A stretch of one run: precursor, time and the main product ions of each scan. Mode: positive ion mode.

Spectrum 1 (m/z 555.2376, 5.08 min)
125.0932  7,
143.1043  13,
227.1320  9,
245.1356  13,
261.1115  7,
261.1405  7,
337.1050  11,
401.2150  6,
495.2054  9,
503.3192  7,
521.3513  9,
537.3305  6,
553.3044  14,
555.2379  100

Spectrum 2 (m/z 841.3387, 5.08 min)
131.0838  11,
135.0790  9,
141.0708  10,
172.1266  9,
219.1201  12,
225.1202  9,
235.1430  10,
332.1979  10,
339.1988  11,
522.2354  9,
525.3544  9,
541.2399  12,
839.4638  9,
841.3412  100

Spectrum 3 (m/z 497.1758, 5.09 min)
109.0312  5,
143.1009  5,
193.1614  5,
197.1329  6,
220.1378  5,
261.1096  20,
277.0608  8,
295.1817  8,
337.1032  16,
443.3276  6,
463.3612  6,
465.2471  6,
495.2938  8,
497.1772  100

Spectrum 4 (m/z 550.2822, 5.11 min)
118.0714  27,
131.0845  24,
173.1317  57,
174.1347  27,
233.0781  34,
233.1514  60,
353.1847  29,
413.2199  25,
473.2357  100,
474.2426  35,
535.3241  31,
547.3580  48,
548.3663  25,
550.2808  32

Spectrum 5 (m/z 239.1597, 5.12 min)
99.0805  6,
105.0328  54,
105.0709  5,
106.0377  5,
120.0956  6,
125.0545  5,
163.0747  100,
164.0764  10,
181.1013  5,
185.1016  6,
198.1755  9,
202.8544  6,
237.1145  8,
239.1606  95

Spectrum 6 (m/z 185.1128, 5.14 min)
97.9695  6,
105.0716  8,
119.0868  6,
123.0429  8,
129.0500  10,
135.1137  8,
137.0874  6,
142.9639  7,
143.0852  7,
154.0585  8,
165.0897  12,
176.0825  9,
182.1247  7,
185.1146  100

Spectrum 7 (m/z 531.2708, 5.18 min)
105.0692  5,
116.0807  4,
119.0851  100,
120.0884  13,
133.0647  13,
135.0763  5,
235.1474  5,
237.1639  6,
263.1271  18,
264.1295  5,
307.1135  8,
397.2009  12,
415.2117  7,
531.2733  22

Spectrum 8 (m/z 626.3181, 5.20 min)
181.0130  9,
211.0953  12,
226.1219  11,
227.1281  12,
283.1533  10,
359.2223  15,
414.2446  9,
416.2216  10,
437.2015  14,
461.2525  9,
462.4445  11,
623.3366  14,
623.4032  9,
626.3218  100

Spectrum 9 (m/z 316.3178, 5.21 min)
105.0323  11,
107.0846  2,
116.8735  2,
149.0596  52,
149.1046  2,
150.0618  7,
155.1043  2,
169.1196  2,
233.0778  2,
243.0560  2,
255.0849  2,
279.2325  3,
283.2271  2,
316.3210  100

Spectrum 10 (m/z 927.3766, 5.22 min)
131.0834  9,
331.1520  7,
335.2128  7,
365.2069  7,
403.2284  8,
447.2064  8,
507.2297  10,
567.2532  15,
628.2728  7,
747.2991  9,
923.0148  19,
924.4399  7,
925.4414  9,
927.3813  100

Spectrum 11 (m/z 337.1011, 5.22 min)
105.0657  5,
107.0866  4,
112.9923  4,
123.1168  4,
147.0482  4,
257.1371  4,
275.1942  7,
303.1422  4,
303.2288  4,
318.2095  4,
319.1926  6,
321.2383  4,
335.2168  52,
337.1042  100

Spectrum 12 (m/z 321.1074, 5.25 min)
106.0398  4,
111.0144  4,
133.0645  8,
136.0466  6,
144.0571  4,
151.0758  5,
157.1436  4,
164.0797  4,
176.0822  10,
181.0210  4,
221.1213  4,
234.1046  4,
281.1157  4,
321.1089  100

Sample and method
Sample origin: Homo sapiens
Instrument: maXis
Material: skin swab
Study: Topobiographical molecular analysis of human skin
